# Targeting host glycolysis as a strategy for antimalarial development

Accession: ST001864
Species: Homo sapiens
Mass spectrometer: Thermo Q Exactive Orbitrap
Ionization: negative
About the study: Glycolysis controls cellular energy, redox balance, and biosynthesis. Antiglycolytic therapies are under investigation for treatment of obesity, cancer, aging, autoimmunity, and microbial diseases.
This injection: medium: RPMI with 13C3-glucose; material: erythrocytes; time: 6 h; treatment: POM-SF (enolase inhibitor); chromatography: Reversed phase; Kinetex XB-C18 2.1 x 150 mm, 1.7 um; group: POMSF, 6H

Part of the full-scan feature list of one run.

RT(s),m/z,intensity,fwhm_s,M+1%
5,68.012,1.4e6,6,-
5,85.003,8.3e5,7,-
5,60.015,1.4e6,9,-
9,118.931,7.1e3,12,-
9,69.009,6.8e3,6,-
9,112.984,4.9e5,12,-
9,116.931,6.7e3,9,-
10,123.030,6.7e3,13,-
11,162.099,6.7e3,15,-
12,60.016,1.3e6,3,-
12,157.010,7.9e3,26,-
12,148.039,7.6e3,6,-
13,83.023,1.2e6,11,-
13,75.007,7.8e5,8,-
13,98.023,7.4e5,15,-
13,65.997,2.8e5,8,-
13,172.097,8.0e3,6,-
13,108.055,6.6e3,10,-
13,318.974,6.6e3,6,-
14,60.018,2.7e4,12,-
14,111.007,6.9e3,7,-
15,85.003,8.4e5,6,-
15,136.050,8.5e4,4,-
15,237.972,8.7e3,6,-
15,80.012,7.5e3,5,-
15,172.957,6.8e3,14,-
16,91.028,9.7e4,11,-
16,192.077,7.2e3,6,-
17,60.016,1.3e6,3,1
17,138.037,7.1e3,6,-
17,165.029,7.0e3,8,-
19,60.015,1.5e6,7,-
19,85.003,7.6e5,5,-
19,162.102,9.2e3,61,-
19,228.204,8.4e3,56,-
20,83.023,1.0e6,3,-
20,143.990,6.6e3,11,-
21,60.016,1.3e6,3,-
23,68.012,1.3e6,3,-
23,85.003,7.6e5,3,-
23,98.023,6.3e5,3,-
23,112.984,4.5e5,3,-
23,60.018,2.2e4,6,-
23,187.071,8.5e3,14,-
24,136.050,8.9e4,10,-
24,173.117,8.9e3,30,-
24,193.061,6.9e3,6,-
24,165.029,6.7e3,6,-
25,68.012,1.1e6,3,-
25,60.016,1.1e6,3,-
25,83.023,9.8e5,3,-
25,237.973,7.9e3,6,-
25,197.092,7.8e3,14,-
25,127.997,7.5e3,23,-
25,115.029,7.2e3,42,-
25,106.979,7.2e3,14,-
25,318.974,6.8e3,8,-
26,60.015,1.3e6,6,-
26,83.023,1.3e6,9,-
26,85.003,8.5e5,3,-
26,92.024,2.8e5,52,-
26,74.023,2.7e5,10,-
26,108.019,1.7e5,38,-
26,134.895,9.5e3,7,-
26,151.061,9.3e3,21,-
26,111.007,9.0e3,14,-
26,115.021,7.4e3,13,-
26,248.960,6.9e3,17,-
26,69.009,6.8e3,6,-
26,142.974,6.8e3,6,-
26,142.995,6.6e3,21,-
27,393.962,6.9e3,20,-
28,121.050,8.2e3,16,-
28,116.919,7.8e3,9,-
29,85.003,8.4e5,5,-
29,60.018,2.2e4,6,-
29,269.248,9.7e3,48,-
29,97.028,6.9e3,6,-
29,124.002,6.5e3,4,-
29,159.065,7.6e3,10,-
29,61.988,7.4e3,11,-
29,195.076,6.8e3,10,-
30,219.175,9.3e3,35,-
30,143.990,7.6e3,11,-
30,173.045,6.9e3,7,-
30,131.008,6.7e3,17,-
31,60.015,1.4e6,13,-
31,118.049,7.2e3,5,-
31,164.070,6.8e3,26,-
32,98.023,7.5e5,12,-
32,136.050,9.9e4,6,-
32,237.973,9.5e3,6,-
32,240.081,8.9e3,14,-
32,116.931,7.5e3,7,-
32,186.051,7.2e3,22,-
32,68.012,1.5e6,10,-
32,75.007,7.7e5,15,-
32,65.997,3.1e5,17,-
32,91.028,1.1e5,26,-
32,190.985,8.0e3,27,-
32,209.067,7.5e3,8,-
32,74.031,7.2e3,6,-
33,83.023,1.2e6,5,-
33,154.995,8.7e3,61,-
34,61.019,1.8e4,11,-
34,225.087,7.8e3,8,-
34,69.009,7.6e3,5,-
35,112.984,5.3e5,12,-
35,118.925,2.3e4,15,-
35,200.173,7.6e3,14,-
35,164.034,7.1e3,14,-
36,75.007,7.8e5,3,-
36,74.023,2.6e5,23,-
36,136.050,1.0e5,7,-
36,237.974,1.1e4,9,-
36,88.047,8.2e3,48,-
36,180.065,7.0e3,11,-
36,197.092,6.7e3,14,-
36,123.044,6.8e3,10,-
38,68.012,1.2e6,4,-
39,112.984,4.9e5,9,-
39,65.997,2.7e5,6,-
40,68.012,1.5e6,13,-
40,60.987,1.1e4,41,-
41,225.087,6.8e3,9,-
42,60.018,4.1e4,14,-
42,61.019,1.6e4,6,-
42,129.065,7.5e3,32,-
42,116.931,6.9e3,6,-
43,208.061,1.0e4,23,-
44,75.007,7.7e5,9,-
44,183.040,8.0e3,4,-
44,85.003,7.9e5,9,-
44,98.023,6.7e5,10,-
44,203.082,1.8e5,20,14
44,136.050,9.6e4,32,-
44,118.925,2.4e4,36,-
44,83.021,8.9e3,36,-
44,109.022,7.5e3,18,-
44,106.917,7.4e3,25,-
44,195.051,7.4e3,6,-
44,142.974,7.3e3,6,-
45,60.016,1.3e6,3,-
45,116.049,7.9e3,13,-
45,285.084,7.5e3,13,-
45,178.050,7.4e3,25,-
45,195.076,6.6e3,10,-
46,170.027,9.6e3,10,-
46,188.971,7.2e3,33,-
46,318.974,7.1e3,10,-
46,165.029,6.9e3,9,-
46,101.005,6.7e3,16,-
47,65.997,2.7e5,10,-
47,171.065,8.9e3,24,-
48,95.979,9.4e3,19,-
48,185.056,8.1e3,20,-
48,237.972,8.8e3,21,-
48,73.039,7.7e3,20,-
48,61.988,7.1e3,16,-
50,275.966,8.1e3,41,-
50,202.025,6.8e3,12,-
51,77.012,7.0e3,6,-
52,68.012,1.2e6,9,-
52,116.931,6.9e3,5,-
52,60.015,1.5e6,9,1
52,75.007,7.4e5,3,-
52,109.022,9.3e3,17,-
52,119.008,9.1e3,55,-
52,124.998,8.9e3,20,-
52,209.057,7.6e3,34,-
52,200.173,7.5e3,20,-
52,159.065,6.9e3,10,-
53,83.023,1.2e6,6,-
53,98.023,6.7e5,16,-
53,72.991,4.6e5,48,-
53,239.103,9.5e3,31,-
53,370.922,8.7e3,21,-
53,111.007,8.0e3,20,-
53,173.081,7.7e3,13,-
54,85.003,7.9e5,8,-
54,65.997,2.7e5,4,-
54,155.070,7.6e3,17,-
54,148.039,7.1e3,7,-
54,162.099,6.9e3,9,-
54,142.013,6.9e3,25,-
55,68.012,1.4e6,10,-
55,60.015,1.4e6,4,-
55,112.984,6.0e5,17,-
55,152.045,5.6e4,17,-
55,143.020,8.7e3,32,-
55,185.081,8.2e3,22,-
55,109.998,7.6e3,10,-
55,218.958,7.0e3,9,-
55,428.873,6.9e3,17,-
55,168.077,6.8e3,15,-
55,235.978,5.1e4,19,-
55,210.921,1.1e4,18,-
55,141.091,1.0e4,38,-
55,159.101,8.7e3,59,-
55,190.985,7.1e3,7,-
56,143.990,8.0e3,27,-
58,83.023,1.2e6,17,-
58,74.023,2.2e5,5,3
58,108.019,1.5e5,26,-
58,116.042,9.5e3,55,-
58,121.050,8.6e3,16,-
58,219.098,7.9e3,36,-
58,127.997,7.9e3,25,-
58,173.046,7.6e3,13,-
58,164.034,7.4e3,6,-
59,83.023,1.1e6,4,-
59,75.007,7.2e5,10,-
59,65.997,2.7e5,26,-
59,60.018,2.7e4,4,-
59,69.009,7.5e3,12,-
59,115.021,7.0e3,32,-
59,130.094,6.8e3,18,-
59,210.060,7.3e3,11,-
59,175.995,7.0e3,19,-
59,193.061,6.8e3,11,-
62,60.016,1.3e6,3,-
62,106.979,7.9e3,21,-
62,115.030,7.9e3,15,-
62,275.966,7.2e3,6,-
63,97.028,9.3e3,29,-
63,85.003,7.6e5,10,-
63,98.023,6.4e5,10,-
63,74.023,2.2e5,7,-
63,264.160,6.9e3,10,-
64,187.096,9.4e3,28,-
64,95.979,8.1e3,12,-
65,219.175,7.8e3,15,-
66,60.015,1.8e6,11,-
66,505.987,2.1e4,6,-
66,147.029,1.2e4,14,-
66,143.008,6.8e3,7,-
67,89.023,5.8e5,22,-
67,68.012,1.4e6,9,-
67,136.890,2.8e5,4,-
67,253.086,1.2e5,4,-
67,135.893,1.0e5,4,-
67,103.002,8.7e4,6,-
67,269.081,2.8e4,4,-
67,134.895,2.2e4,5,-
67,119.945,1.2e4,3,-
67,80.000,1.0e4,14,-
67,77.012,7.2e3,9,-
67,218.958,6.7e3,6,-
68,146.044,5.9e4,5,-
68,259.006,2.0e4,8,-
68,101.006,9.0e3,7,-
68,108.922,8.8e3,5,-
68,172.957,7.4e3,26,-
69,88.986,1.8e5,5,-
69,145.060,1.7e5,4,-
69,173.056,2.1e4,12,-
70,112.984,2.1e6,5,2
70,127.000,9.9e5,4,3
70,124.006,2.3e5,4,-
70,102.955,1.8e5,4,-
70,84.989,1.3e5,9,-
70,179.055,9.8e4,4,-
70,194.988,4.8e4,5,-
70,116.971,4.7e4,11,-
70,225.061,4.5e4,3,-
70,143.033,4.2e4,5,-
70,248.960,4.1e4,4,-
70,157.010,3.9e4,3,-
70,152.977,3.6e4,6,-
70,182.065,3.0e4,13,-
70,115.000,1.6e4,4,-
71,237.091,6.4e5,4,9
71,128.958,5.6e5,3,-
71,142.974,3.1e5,4,-
71,88.039,2.4e5,4,-
71,156.989,1.5e5,5,-
71,74.023,1.4e5,5,-
71,130.061,1.0e5,3,-
71,118.929,6.5e4,3,-
71,104.952,5.8e4,3,-
71,215.032,4.2e4,3,-
71,100.963,4.0e4,4,-
71,92.926,4.0e4,9,-
71,198.049,3.4e4,3,-
71,94.923,2.6e4,8,-
71,144.972,2.2e4,4,-
71,79.956,1.8e4,6,-
71,74.960,1.7e4,13,-
71,118.968,1.5e4,12,-
71,121.050,7.5e3,8,-
71,83.023,9.3e5,14,-
71,193.926,3.6e4,10,-
72,89.023,1.0e6,5,-
72,152.001,5.3e5,8,3
72,93.000,2.0e5,4,-
72,267.065,1.0e5,3,-
72,157.068,7.6e4,18,-
72,175.078,5.0e4,15,-
72,192.927,3.6e4,7,-
72,159.047,1.4e4,17,-
72,116.042,1.3e4,8,-
72,197.913,1.2e4,11,-
72,122.974,1.2e4,8,-
72,194.923,9.9e3,6,-
73,239.077,3.5e6,4,5
73,168.998,3.4e6,3,-
73,374.244,1.4e6,4,23
73,150.987,1.0e6,3,-
73,285.083,9.8e5,4,7
73,420.250,9.4e5,4,24
73,353.048,7.1e5,4,21
73,299.098,6.5e5,4,7
73,434.265,5.0e5,4,28
73,207.105,4.6e5,5,7
73,280.974,4.1e5,2,-
73,169.998,3.5e5,3,-
73,215.004,3.4e5,3,-
73,68.994,3.1e5,20,-
73,229.020,2.6e5,3,-
73,240.076,2.5e5,5,22
73,170.995,2.2e5,3,-
73,275.054,2.0e5,2,-
73,204.975,2.0e5,3,-
73,282.971,1.8e5,2,-
73,359.124,1.7e5,3,-
73,134.060,1.6e5,3,-
73,313.119,1.3e5,4,17
73,178.050,1.3e5,4,-
73,110.974,1.3e5,8,-
73,152.967,1.2e5,3,-
73,208.061,1.1e5,3,-
73,144.044,9.9e4,10,-
73,151.987,9.9e4,2,-
73,134.046,8.4e4,8,-
73,410.221,7.8e4,4,29
73,277.051,7.5e4,2,-
73,187.096,7.3e4,3,-
73,268.924,7.0e4,3,-
73,152.984,6.8e4,2,-
73,162.055,6.6e4,6,-
73,222.120,6.1e4,6,23
73,74.989,6.1e4,4,-
73,182.045,5.9e4,3,-
73,205.106,5.8e4,3,-
73,281.973,5.6e4,2,-
73,267.073,5.2e4,3,-
73,210.076,5.1e4,3,-
73,164.070,4.7e4,4,-
73,166.050,4.6e4,4,-
73,254.103,4.4e4,3,-
73,212.978,4.4e4,7,-
73,237.098,4.2e4,3,-
73,211.126,4.2e4,3,-
73,180.065,4.1e4,4,-
73,317.114,4.1e4,3,-
73,255.113,3.9e4,3,-
73,201.112,3.9e4,3,-
73,138.055,3.8e4,4,-
73,302.984,3.8e4,14,-
73,76.968,3.5e4,10,-
73,135.047,3.4e4,5,-
73,183.101,3.2e4,7,-
73,344.979,3.2e4,5,-
73,293.176,3.1e4,3,-
73,173.081,3.1e4,4,-
73,166.017,3.0e4,4,-
73,185.081,3.0e4,3,-
73,253.144,2.9e4,3,-
73,144.065,2.8e4,6,-
73,358.990,2.7e4,3,-
73,223.028,2.6e4,4,-
73,199.133,2.5e4,8,-
73,352.064,2.5e4,4,-
73,203.081,2.5e4,4,-
73,145.086,2.5e4,7,-
73,390.239,2.4e4,6,-
73,167.081,2.4e4,4,-
73,307.065,2.3e4,4,-
73,168.065,2.3e4,4,-
73,213.149,2.2e4,6,-
73,155.070,2.1e4,8,-
73,159.101,2.0e4,10,-
73,199.097,2.0e4,4,-
73,305.018,2.0e4,4,-
73,251.112,1.9e4,3,-
73,257.175,1.9e4,5,-
73,201.149,1.8e4,5,-
73,187.133,1.8e4,9,-
73,177.094,1.6e4,18,-
73,131.089,1.6e4,5,-
73,196.060,1.6e4,10,-
73,173.117,1.6e4,15,-
73,114.979,1.5e4,9,-
73,488.237,1.4e4,9,-
73,155.106,1.4e4,18,-
73,119.961,1.3e4,19,-
73,164.034,1.3e4,11,-
73,172.097,1.0e4,16,-
74,60.015,2.7e6,15,1
74,221.121,2.0e6,10,8
